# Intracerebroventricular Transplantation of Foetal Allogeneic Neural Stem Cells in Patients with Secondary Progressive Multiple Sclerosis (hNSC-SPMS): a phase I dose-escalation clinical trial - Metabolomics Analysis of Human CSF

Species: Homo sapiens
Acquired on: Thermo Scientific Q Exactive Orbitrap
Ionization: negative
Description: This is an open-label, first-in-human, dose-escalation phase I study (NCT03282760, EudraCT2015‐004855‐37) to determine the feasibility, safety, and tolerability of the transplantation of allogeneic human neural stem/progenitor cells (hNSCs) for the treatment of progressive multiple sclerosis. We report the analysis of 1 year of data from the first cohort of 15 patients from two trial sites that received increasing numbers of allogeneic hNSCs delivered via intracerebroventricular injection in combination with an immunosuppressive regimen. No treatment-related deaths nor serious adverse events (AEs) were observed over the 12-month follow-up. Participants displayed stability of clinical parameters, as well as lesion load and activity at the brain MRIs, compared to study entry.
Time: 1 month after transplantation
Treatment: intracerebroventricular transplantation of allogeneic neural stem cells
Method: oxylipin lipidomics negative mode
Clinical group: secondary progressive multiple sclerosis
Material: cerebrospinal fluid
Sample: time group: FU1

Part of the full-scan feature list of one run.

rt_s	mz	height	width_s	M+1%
253	479.108	3.4e4	3	-
253	439.054	3.1e4	2	-
254	283.086	8.1e4	3	-
254	291.016	7.6e4	3	-
254	349.055	7.0e4	3	26
254	233.028	5.6e4	2	-
254	381.054	2.3e4	3	-
254	169.086	2.0e4	20	-
254	222.679	1.0e5	3	-
255	383.242	1.6e5	2	23
255	351.231	2.4e4	2	-
255	333.137	1.5e5	6	-
255	240.063	7.8e4	9	-
255	343.170	4.9e4	2	-
255	243.196	4.2e4	3	-
255	451.229	3.1e4	3	-
255	323.107	2.8e4	2	-
255	319.122	2.1e4	7	-
255	559.385	7.3e4	4	28
255	284.974	7.2e4	4	-
255	517.031	2.1e4	2	-
256	223.375	9.6e4	3	-
256	313.238	6.6e4	3	15
256	365.140	6.5e4	6	20
256	222.684	5.2e4	3	-
256	239.445	3.3e4	3	-
256	445.085	3.1e5	4	37
256	499.072	1.9e5	3	43
256	509.100	1.7e5	2	35
256	463.096	1.4e5	2	37
256	553.127	4.5e4	2	44
256	503.067	2.1e4	6	-
257	433.140	5.1e4	3	36
257	357.014	1.3e5	3	27
257	375.024	1.2e5	5	31
257	436.970	9.9e4	2	34
257	409.022	6.7e4	2	27
257	595.008	3.3e4	2	60
257	509.010	2.7e4	2	-
257	441.033	2.5e4	2	-
258	297.243	2.6e5	3	19
258	167.019	2.2e5	4	-
258	573.026	7.8e4	2	38
258	311.223	4.8e4	2	-
258	562.997	4.4e4	2	43
258	377.039	3.9e4	2	-
258	168.019	2.8e4	4	-
258	171.138	2.6e4	3	-
258	365.231	2.4e4	2	-
258	391.270	2.2e4	3	-
258	346.920	2.2e4	2	-
258	299.223	4.7e4	3	-
258	485.020	3.7e4	3	44
258	195.014	3.2e4	2	-
258	279.164	2.4e4	6	-
258	130.982	2.2e4	20	-
258	283.994	2.0e4	5	-
258	499.020	2.0e4	2	-
258	282.995	9.1e4	4	-
258	307.047	5.1e4	3	-
258	365.035	3.4e4	4	-
259	223.373	4.6e4	4	-
259	479.017	2.4e4	2	-
259	433.012	2.9e4	6	42
260	312.506	5.0e4	3	-
260	472.339	2.4e4	2	-
260	292.995	2.2e4	5	-
260	313.656	1.2e5	2	-
260	415.318	7.8e4	2	23
260	243.035	6.0e4	3	-
260	403.111	5.9e4	2	-
260	425.054	4.9e4	5	36
260	519.103	4.2e4	2	-
260	525.041	3.8e4	3	54
260	541.036	2.8e4	3	-
260	353.048	2.7e4	2	-
260	558.017	2.4e4	3	-
260	417.125	2.1e4	2	-
260	458.001	2.0e4	3	-
260	317.071	1.9e5	2	-
260	627.164	1.3e5	2	60
260	312.499	1.3e5	2	-
260	387.097	1.1e5	2	-
260	269.034	9.7e4	2	-
260	381.053	6.5e4	2	35
260	242.038	6.1e4	3	-
260	352.051	3.9e4	2	-
260	277.184	3.6e4	4	-
260	363.077	3.6e4	2	-
260	416.002	3.0e4	3	-
260	413.003	2.3e4	3	-
260	415.004	2.2e4	3	-
260	417.001	2.1e4	2	-
261	463.059	1.3e5	3	33
261	517.046	7.4e4	2	34
261	318.980	4.6e4	2	-
261	437.024	3.7e4	3	-
261	291.160	3.2e4	4	-
261	527.075	3.0e4	3	42
261	456.345	2.4e4	3	-
